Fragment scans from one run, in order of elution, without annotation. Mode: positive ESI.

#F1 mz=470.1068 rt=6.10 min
MZ = 344.0425,356.0117,362.0511,374.0195,384.0345,385.0398,386.0325,387.0346,390.0321,392.0283,426.1166,427.1211,428.1151,470.1068
RA = 1,1,1,1,8,1,3,1,1,1,7,2,3,100

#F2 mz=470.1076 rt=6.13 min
MZ = 344.0405,356.0114,362.0520,374.0261,384.0344,385.0372,386.0330,392.0316,426.1169,427.1191,428.1124,451.2714,470.1064
RA = 1,1,1,1,9,2,3,1,7,2,3,1,100

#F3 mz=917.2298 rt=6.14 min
MZ = 470.1069,471.1104,472.1050,473.1101
RA = 100,28,33,6

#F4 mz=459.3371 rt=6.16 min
MZ = 91.0542,98.0029,138.0329,140.0493,165.0865,177.1544,187.1425,211.1440,457.3227,459.3382
RA = 2,6,3,3,3,2,2,2,42,100

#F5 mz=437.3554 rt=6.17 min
MZ = 79.0524,107.0819,121.0973,145.0969,147.1140,149.1296,157.0974,159.1131,161.1293,163.1471,173.1287,199.1441,213.1580,227.1762,253.1896,254.1961,255.2056,256.2078,264.2650,275.2300,282.2736,289.2445,365.3184,381.3142,383.3253,384.3275,399.3199,401.3334
RA = 6,6,9,11,6,8,10,12,6,6,7,12,13,7,13,10,11,6,20,6,6,6,7,7,100,34,17,8

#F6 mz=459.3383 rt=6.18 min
MZ = 131.0803,133.1003,145.0978,163.1444,165.0908,199.1426,201.1603,223.1453,243.1283,431.2412,432.2458,456.3087,457.3242,459.3370
RA = 2,3,3,3,2,3,2,1,2,4,2,2,26,100

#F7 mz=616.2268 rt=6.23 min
MZ = 69.0314,113.0568,156.0069,331.9505,393.9665,415.9614,455.9843,464.1675,464.6643,465.1681,473.1817,473.6721,477.9831,478.1621,486.1640,486.6694,487.1674,529.6935,530.1981,538.2087,538.7047,540.0021,551.1959,551.6958,552.1953,558.0101,581.2113,616.2261
RA = 7,8,4,5,6,5,5,9,11,4,6,6,13,4,12,5,6,11,10,8,6,19,25,15,12,9,4,100

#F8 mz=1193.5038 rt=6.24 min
MZ = 69.0319,113.0568,114.0604,254.0441,263.1708,313.1172,392.1942,393.1979,418.2103,419.2102,434.2040,436.1855,446.2054,464.2154,465.2177,466.2164,478.1957,490.2303,491.2331,508.2031,509.2071,534.2182,574.2518,620.2557,621.2583,646.2734,1037.4651,1038.4651
RA = 9,73,5,5,6,4,51,13,37,9,9,7,7,100,26,7,6,48,11,16,5,4,4,26,7,4,7,4

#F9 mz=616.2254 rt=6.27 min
MZ = 113.0570,162.1094,218.1495,331.9435,351.2756,393.9590,443.1657,455.9803,464.1711,464.6659,465.1646,473.1721,477.9939,486.1650,486.6635,529.6908,530.1904,530.6883,538.2067,538.7045,539.2120,539.9960,551.1986,551.6982,552.1869,553.1929,558.0069,616.2259
RA = 4,3,3,3,3,4,3,4,12,11,7,4,4,13,10,9,5,4,14,5,3,12,22,15,5,5,4,100

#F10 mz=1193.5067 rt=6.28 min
MZ = 69.0320,113.0568,114.0590,241.0953,254.0431,263.1711,392.1943,393.1974,394.1932,418.2101,419.2134,434.2039,436.1830,446.2043,464.2151,465.2189,466.2170,478.1945,490.2300,491.2340,492.2291,508.2021,534.2209,620.2552,621.2571,646.2717,1037.4625,1038.4617
RA = 12,86,6,5,9,8,99,20,6,41,11,8,12,6,100,24,7,6,86,26,7,13,12,21,9,7,12,7

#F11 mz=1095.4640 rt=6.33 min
MZ = 95.0452,113.0579,155.0669,156.0077,202.1543,241.0945,245.1607,246.1647,261.1538,263.1705,302.1361,374.2073,392.1946,393.1975,394.1918,418.1730,419.1753,420.1744,436.1836,486.2323,528.2069,530.2249,531.2252,532.2281,919.4031,920.3953
RA = 3,3,8,34,4,13,52,7,8,5,5,3,100,26,6,46,13,3,5,4,6,30,9,3,7,7

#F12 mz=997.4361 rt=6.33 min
MZ = 95.0462,129.0648,141.0517,155.0670,156.0079,189.0953,202.1545,241.0954,245.1597,246.1657,261.1517,263.1691,302.1324,357.1601,375.1691,375.2213,392.1942,393.1972,394.2036,418.1742,419.1754,420.1723,486.2322,530.2239,531.2248,532.2315
RA = 15,3,3,11,34,3,7,23,67,8,5,6,6,7,3,4,100,25,5,52,9,4,5,25,6,3

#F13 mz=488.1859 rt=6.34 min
MZ = 91.0527,98.0029,99.9999,117.0669,128.0315,131.0820,143.0816,156.0235,157.0970,160.1101,250.1563,252.1706,253.1749,269.1948,278.1472,332.1416,333.1447,349.1665,410.1855,425.2029
RA = 7,100,5,10,4,12,4,3,5,3,4,39,9,5,3,14,3,15,5,4

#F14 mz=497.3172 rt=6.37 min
MZ = 86.0952,95.0843,108.0416,120.0785,121.0977,129.0686,145.0978,149.1289,156.0081,161.1270,165.0855,177.1584,187.1475,202.1551,241.0974,263.1976,333.2338,334.2385,407.1844,495.3029,497.3177
RA = 2,3,3,2,4,4,5,2,11,2,4,2,2,3,3,2,22,7,2,13,100

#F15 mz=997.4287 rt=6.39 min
MZ = 113.0552,155.0666,156.0077,157.0140,159.0621,173.0748,202.1557,241.0939,243.0886,245.1610,246.1628,261.1559,374.1875,375.2196,392.1936,393.1990,394.1913,418.1737,419.1756,420.1690,486.2373,512.2097,530.2242,531.2271
RA = 6,12,38,5,5,5,5,30,3,64,13,10,8,4,100,15,6,46,7,3,6,4,22,10

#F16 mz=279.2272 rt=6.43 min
MZ = 67.0531,79.0507,81.0676,82.0698,83.0827,91.0528,93.0676,95.0828,96.0862,105.0687,107.0838,109.0986,119.0824,121.0991,123.1120,131.0823,133.0979,135.1137,137.1287,144.0848,149.0929,149.1333,151.1448,159.1102,173.1293,177.1192,222.1435
RA = 30,12,69,4,6,13,24,100,5,6,23,30,5,16,6,17,6,8,5,5,7,9,5,11,12,5,6

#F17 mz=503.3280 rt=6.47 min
MZ = 81.0694,123.1116,135.0751,165.0869,168.0986,207.0958,208.1255,231.0589,263.1562,280.1585,283.2394,331.1331,344.0463,365.2470,391.2883,430.1190,485.3071,487.3389,500.2910,500.3338,500.3778,501.2521,501.3072,501.3466,503.3280
RA = 5,6,4,4,7,13,4,4,5,9,4,4,4,5,5,8,14,4,5,7,11,4,19,22,100

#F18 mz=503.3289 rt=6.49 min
MZ = 83.0834,121.0587,121.0947,133.1035,135.1137,175.1451,179.0656,207.0956,245.1508,263.1564,485.3187,486.3271,500.2936,500.3708,501.3197,501.3830,503.3278
RA = 6,6,7,5,8,6,5,9,6,5,11,9,5,25,24,91,100

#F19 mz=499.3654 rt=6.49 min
MZ = 202.0098,221.1530,243.2085,337.2676,415.3052,469.3527,497.2663,497.3226,497.3545,499.3710
RA = 13,8,10,16,17,12,9,12,22,100

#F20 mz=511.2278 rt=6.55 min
MZ = 121.0969,312.2818,333.1820,438.2087,439.2071,451.2087,452.2150,453.2102,455.3542,477.2819,509.3105,511.2262
RA = 2,1,1,1,2,3,13,2,2,2,2,100

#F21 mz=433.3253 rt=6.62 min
MZ = 107.0834,113.0567,119.0797,121.0972,135.1125,145.0979,147.1132,159.1130,161.1292,173.1291,187.1450,213.1603,253.1906,255.2063,256.2108,271.2024,272.2059,273.2166,274.2189,357.2704,395.2923,413.2988,415.3156,416.3179,433.3286
RA = 5,3,4,5,3,4,14,10,17,9,3,5,8,100,24,10,3,80,19,8,5,3,18,7,8

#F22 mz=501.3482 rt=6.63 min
MZ = 109.0976,121.1000,135.0765,145.0962,149.1285,431.2453,498.3143,499.2938,499.3708,501.3482
RA = 4,3,3,3,5,3,4,9,23,100

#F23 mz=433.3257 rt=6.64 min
MZ = 109.0992,113.0564,121.0980,131.0825,133.0992,145.0976,147.1131,149.1296,157.0979,159.1124,161.1291,173.1275,175.1074,197.1278,213.1586,253.1903,254.1930,255.2068,256.2086,271.2009,272.2045,273.2174,274.2203,357.2728,413.2983,415.3151,416.3170,433.3238
RA = 6,8,11,7,9,16,28,6,26,16,21,11,9,8,6,70,14,100,17,74,13,82,21,7,11,19,7,7

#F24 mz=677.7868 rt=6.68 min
MZ = 70.9933,98.0030,99.9995,140.0508,141.0542,160.1103,171.0901,172.0960,252.1183,252.1683,297.1155,361.1940,366.1985,378.2111,417.2215,421.2601,562.2294,562.7274,563.2334,570.7461,581.2268,623.2375,666.2855,667.2850,675.4303
RA = 5,100,6,34,6,7,63,12,5,10,7,5,4,7,4,5,6,6,5,11,5,7,13,5,7

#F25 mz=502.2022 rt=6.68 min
MZ = 91.0517,98.0033,99.0048,99.9981,117.0675,120.0762,131.0830,133.0960,143.0814,157.0976,184.0558,250.1563,252.1691,253.1716,269.1944,270.2047,278.1482,332.1405,349.1678,350.1705,351.1656,362.1682,393.1626,487.3252,499.3237,499.3691,500.3234,500.3697
RA = 9,100,8,6,19,8,26,6,12,12,6,15,72,12,11,7,11,9,30,6,7,12,7,8,34,45,11,24

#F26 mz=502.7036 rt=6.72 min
MZ = 97.0631,263.1639,265.1591,299.1480,440.2872,485.3129,487.3355,499.3628,500.3142,500.3658
RA = 36,39,35,33,37,100,80,41,41,66

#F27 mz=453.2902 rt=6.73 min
MZ = 153.1246,159.1111,165.0860,221.1483,231.1286,289.2129,317.2411,346.0368,347.0466,432.1086,450.1278,451.2953,453.2901
RA = 4,6,14,4,4,3,5,10,7,5,4,5,100

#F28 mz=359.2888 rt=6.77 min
MZ = 81.0674,93.0673,95.0827,107.0831,109.0977,121.0978,123.1136,131.0820,133.0974,135.1131,147.1135,149.0920,149.1287,151.1100,161.1286,163.1101,163.1459,175.1432,177.1229,177.1608,181.1178,189.1603,195.1346,203.1751,221.1494,249.1804,263.1956,359.2888
RA = 16,13,55,52,47,45,13,11,25,100,37,16,61,16,17,12,43,11,27,20,13,23,25,16,12,25,17,50

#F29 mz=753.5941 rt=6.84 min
MZ = 135.1136,149.1293,163.1444,169.1185,177.1604,181.1186,191.1751,195.1341,203.1756,205.1544,209.1496,223.1656,235.1649,245.2217,249.1800,263.1964,277.2118,323.2686,341.2788,342.2824,359.2890,360.2922,361.2953
RA = 8,12,10,3,6,4,4,10,4,3,7,5,4,4,8,7,3,12,16,4,100,28,4

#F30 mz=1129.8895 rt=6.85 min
MZ = 195.1344,209.1495,223.1653,249.1802,323.2683,341.2784,342.2823,359.2891,360.2924,361.2958
RA = 3,3,3,3,5,15,4,100,27,4

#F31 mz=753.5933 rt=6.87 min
MZ = 109.0978,135.1138,149.1295,151.0759,163.1427,195.1327,203.1776,209.1513,245.2208,249.1793,319.2186,320.2235,321.2325,323.2674,341.2059,341.2799,342.2818,359.2914,360.2935,455.3101,456.2633,456.3128,457.3194,458.3174
RA = 5,7,11,3,4,9,4,5,6,6,100,24,5,6,5,11,4,53,10,23,3,8,11,4

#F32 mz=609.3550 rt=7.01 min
MZ = 140.0660,321.2374,339.2205,551.3348,606.4250,609.3535
RA = 6,6,6,5,7,100

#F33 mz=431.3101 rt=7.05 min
MZ = 107.0821,113.0567,135.1141,145.0979,147.1144,149.1305,157.0982,159.1142,161.1278,165.0860,201.1585,213.1616,253.1899,254.1941,255.2034,271.2015,272.2036,355.2568,413.2971,414.3004,431.3089
RA = 3,4,4,5,7,3,5,6,12,4,7,5,32,8,3,100,23,4,13,3,3

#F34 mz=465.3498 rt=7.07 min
MZ = 81.0674,111.0436,131.0825,133.1003,135.0774,135.1125,145.0994,163.1471,187.1431,201.1569,205.1547,223.1650,312.2297,326.2419,380.2895,381.2928,463.2964
RA = 56,28,49,43,40,29,48,42,35,28,41,29,84,85,89,48,100

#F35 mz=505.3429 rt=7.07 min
MZ = 107.0833,171.1118,181.1210,221.1333,281.1703,309.1895,485.3220,502.3068,503.3276,505.3431
RA = 4,5,5,5,5,4,4,6,100,59

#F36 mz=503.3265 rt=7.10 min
MZ = 93.0663,105.0664,281.1689,317.2012,487.3311,501.3136,503.3284
RA = 8,9,15,11,22,38,100

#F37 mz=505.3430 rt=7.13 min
MZ = 117.0678,131.0813,241.1947,275.1976,279.1516,281.1694,487.3347,491.3736,503.3260,505.3433
RA = 5,7,7,5,16,6,8,5,64,100

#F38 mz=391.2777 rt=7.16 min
MZ = 109.0583,127.0444,137.0561,138.0565,163.0709,165.0853,177.0882,191.1031
RA = 5,6,100,5,17,4,38,16

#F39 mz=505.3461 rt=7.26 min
MZ = 95.0840,109.0981,123.1125,133.0976,135.1184,177.1608,213.1632,221.1502,251.1907,281.1649,343.2202,355.2122,355.2556,356.2588,484.3314,487.3242,502.3534,502.3894,503.3287,505.3426
RA = 8,6,5,6,5,6,6,6,5,8,5,5,10,9,5,5,7,6,99,100

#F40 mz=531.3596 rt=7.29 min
MZ = 119.0845,145.0969,497.3573,515.3671,528.3220,529.3441,531.3584
RA = 6,5,5,8,7,24,100

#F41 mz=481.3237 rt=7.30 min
MZ = 83.0463,101.0577,105.0670,121.0967,131.0801,133.0995,137.1262,149.1279,163.1095,165.0877,175.1513,229.1533,317.2049,317.2410,479.3026,481.3208
RA = 5,12,7,7,4,4,5,5,5,5,5,4,4,34,7,100

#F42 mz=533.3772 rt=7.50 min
MZ = 95.0803,151.1104,157.0960,245.1837,281.1759,309.2042,531.3036,531.3578,533.3749
RA = 6,6,8,5,8,5,7,73,100

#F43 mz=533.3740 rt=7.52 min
MZ = 127.0732,135.1141,137.1298,187.1429,203.1801,261.1831,267.1614,277.2128,279.1552,281.1695,285.1685,309.1964,513.3430,515.3795,531.3607,533.3757
RA = 3,4,4,4,4,4,4,4,5,9,6,8,4,4,65,100

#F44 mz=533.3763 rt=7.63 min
MZ = 137.1265,145.0982,211.1435,253.1852,277.2104,281.1734,299.1947,309.1985,310.2028,519.3993,530.3600,531.2621,531.3607,533.3736
RA = 5,6,5,5,6,10,5,7,5,5,6,6,100,95

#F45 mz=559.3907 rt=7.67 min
MZ = 93.0670,407.2808,543.3964,556.3544,557.3751,557.4504,559.3917
RA = 6,5,7,8,45,5,100

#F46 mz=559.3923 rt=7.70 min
MZ = 187.1457,317.2027,541.3771,543.3967,557.3241,557.3723,559.3887
RA = 4,3,3,12,4,22,100

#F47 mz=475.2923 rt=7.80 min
MZ = 159.0741,251.0424,252.0467,307.1049,308.1076,309.1094,363.1671,364.1686,419.2297,473.3565
RA = 4,77,12,83,12,4,100,26,8,5

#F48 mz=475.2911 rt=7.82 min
MZ = 147.1147,251.0434,252.0458,307.1050,308.1072,363.1676,364.1717,419.2353,473.3553
RA = 4,100,10,86,10,79,20,6,3

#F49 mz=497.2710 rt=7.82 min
MZ = 97.0992,147.1152,441.2132,442.2096,497.2729
RA = 5,7,22,13,100

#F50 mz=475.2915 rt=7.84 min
MZ = 147.1135,251.0435,252.0457,307.1051,308.1066,363.1667,364.1700,419.2334
RA = 4,100,15,79,14,69,20,3

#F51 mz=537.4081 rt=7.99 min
MZ = 81.0658,95.0840,99.0406,109.0975,121.0983,131.0826,135.1148,137.0883,137.1324,147.1142,161.1291,171.1001,175.1460,179.1015,201.1623,241.1908,247.1629,279.2325,311.2168,312.2130,497.2657,501.3938,534.3771,535.2967,535.3875,537.4077
RA = 5,8,5,7,15,6,9,5,5,6,5,5,5,5,5,6,9,6,26,6,5,5,5,100,23,5

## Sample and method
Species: Homo sapiens
MS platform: maXis
Preparation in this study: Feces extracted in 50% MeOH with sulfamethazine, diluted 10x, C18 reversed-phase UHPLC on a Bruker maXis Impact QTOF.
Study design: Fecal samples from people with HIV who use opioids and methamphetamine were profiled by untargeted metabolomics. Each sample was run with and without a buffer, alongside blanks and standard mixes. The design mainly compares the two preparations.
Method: C18 RP-UHPLC, Bruker maXis Impact
Clinical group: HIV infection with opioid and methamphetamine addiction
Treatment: no buffer
Extract: 50% methanol
Material: feces
Data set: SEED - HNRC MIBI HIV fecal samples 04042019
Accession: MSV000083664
